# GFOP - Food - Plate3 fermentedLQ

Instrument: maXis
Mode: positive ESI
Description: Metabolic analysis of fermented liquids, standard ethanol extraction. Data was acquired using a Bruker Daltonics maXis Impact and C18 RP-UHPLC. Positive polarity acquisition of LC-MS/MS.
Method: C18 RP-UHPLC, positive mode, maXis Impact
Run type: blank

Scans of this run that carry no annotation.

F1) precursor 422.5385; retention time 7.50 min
98.9745=108;
131.0017=460;
149.0126=999;
167.0214=364;
377.0147=130

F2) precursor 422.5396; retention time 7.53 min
98.9746=197;
112.9896=148;
131.0016=763;
149.0112=999;
167.0231=576;
348.9977=156

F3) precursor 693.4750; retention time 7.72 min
622.0212=23;
693.4778=999

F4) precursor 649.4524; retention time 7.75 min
337.1038=769;
338.1090=158;
649.4490=999

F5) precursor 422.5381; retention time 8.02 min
130.9999=704;
149.0104=999;
167.0235=643;
317.9939=175

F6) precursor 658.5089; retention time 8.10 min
89.0595=237;
133.0842=999;
177.1096=346;
221.1401=93;
459.2782=486;
658.5186=157

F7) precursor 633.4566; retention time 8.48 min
337.1018=16;
633.4542=999

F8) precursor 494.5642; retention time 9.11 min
494.5675=999

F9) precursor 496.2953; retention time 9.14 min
494.5658=999;
496.2968=187

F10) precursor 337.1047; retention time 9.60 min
298.3108=999;
299.3162=119;
337.1039=183

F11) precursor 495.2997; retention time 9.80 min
115.9644=7;
495.2998=999

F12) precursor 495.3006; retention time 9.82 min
242.2860=28;
495.3017=999

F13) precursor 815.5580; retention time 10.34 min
184.0723=544;
185.0775=68;
190.8994=58;
337.1065=293;
622.4224=58;
815.5616=999

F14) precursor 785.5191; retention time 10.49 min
125.0000=35;
184.0721=999;
185.0718=42;
190.8997=39;
284.8132=33;
785.5076=369

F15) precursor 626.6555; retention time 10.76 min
190.9038=40;
478.9879=46;
540.0091=47;
541.0063=120;
542.0105=64;
559.0153=49;
622.0298=48;
623.0309=999;
624.0335=663;
625.0353=60

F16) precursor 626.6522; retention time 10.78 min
190.9010=49;
456.9889=35;
540.0095=36;
541.0093=115;
542.0041=48;
559.0180=63;
622.0263=37;
623.0325=999;
624.0346=615;
625.0350=58

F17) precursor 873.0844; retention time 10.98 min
190.9014=83;
200.1205=29;
203.0594=30;
337.1066=36;
365.1198=30;
475.2843=43;
533.3301=32;
649.4022=46;
870.5906=49;
873.0774=999

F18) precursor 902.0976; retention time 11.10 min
229.1375=29;
337.1059=47;
417.2430=41;
649.4140=48;
707.4622=36;
765.4963=32;
878.6041=32;
881.5802=34;
899.6320=37;
902.0978=999

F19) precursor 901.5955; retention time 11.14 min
337.1009=50;
417.2402=48;
475.2931=69;
533.3319=64;
591.3718=43;
649.4188=43;
823.5505=34;
881.5726=32;
899.1227=44;
901.5980=999

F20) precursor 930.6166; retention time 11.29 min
87.0442=27;
417.2337=26;
533.3287=62;
591.3764=50;
649.4162=42;
707.4551=43;
765.5057=60;
823.5494=34;
928.1433=45;
930.6180=999

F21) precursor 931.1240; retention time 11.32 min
190.9016=48;
417.2533=44;
475.2864=45;
533.3287=36;
591.3624=47;
649.4127=40;
707.4535=43;
928.1384=58;
928.6400=43;
931.1163=999

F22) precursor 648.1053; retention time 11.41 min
337.1050=607;
338.1095=134;
438.2985=71;
648.1067=999

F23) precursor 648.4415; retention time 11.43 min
337.1033=572;
338.1071=59;
365.1442=64;
447.2869=44;
632.4139=36;
648.4401=999

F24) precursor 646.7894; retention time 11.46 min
135.0014=171;
337.1037=999;
338.1081=204;
447.2892=301;
467.3091=122;
632.7518=164;
633.4379=118

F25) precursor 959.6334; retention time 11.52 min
87.0457=50;
475.2843=62;
591.3694=83;
649.4200=57;
707.4453=63;
765.4855=54;
823.5381=52;
957.1532=67;
957.6638=52;
959.6405=999

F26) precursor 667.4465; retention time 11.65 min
135.0026=74;
158.9623=57;
284.8164=60;
591.3773=56;
667.4424=999

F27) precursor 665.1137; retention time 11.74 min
135.0057=307;
158.9633=493;
175.1314=320;
311.2961=336;
438.2891=425;
467.3115=716;
481.3026=505;
563.3735=307;
649.4140=599;
651.7708=999

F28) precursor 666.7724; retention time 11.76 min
117.0908=79;
135.0050=106;
158.9615=71;
162.0525=70;
447.2910=71;
563.3780=93;
651.4402=97;
651.7721=84;
652.0995=88;
666.7679=999

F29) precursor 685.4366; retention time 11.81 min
665.4578=6;
685.4354=999

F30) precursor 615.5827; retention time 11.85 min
135.0020=21;
337.1064=27;
615.5801=999
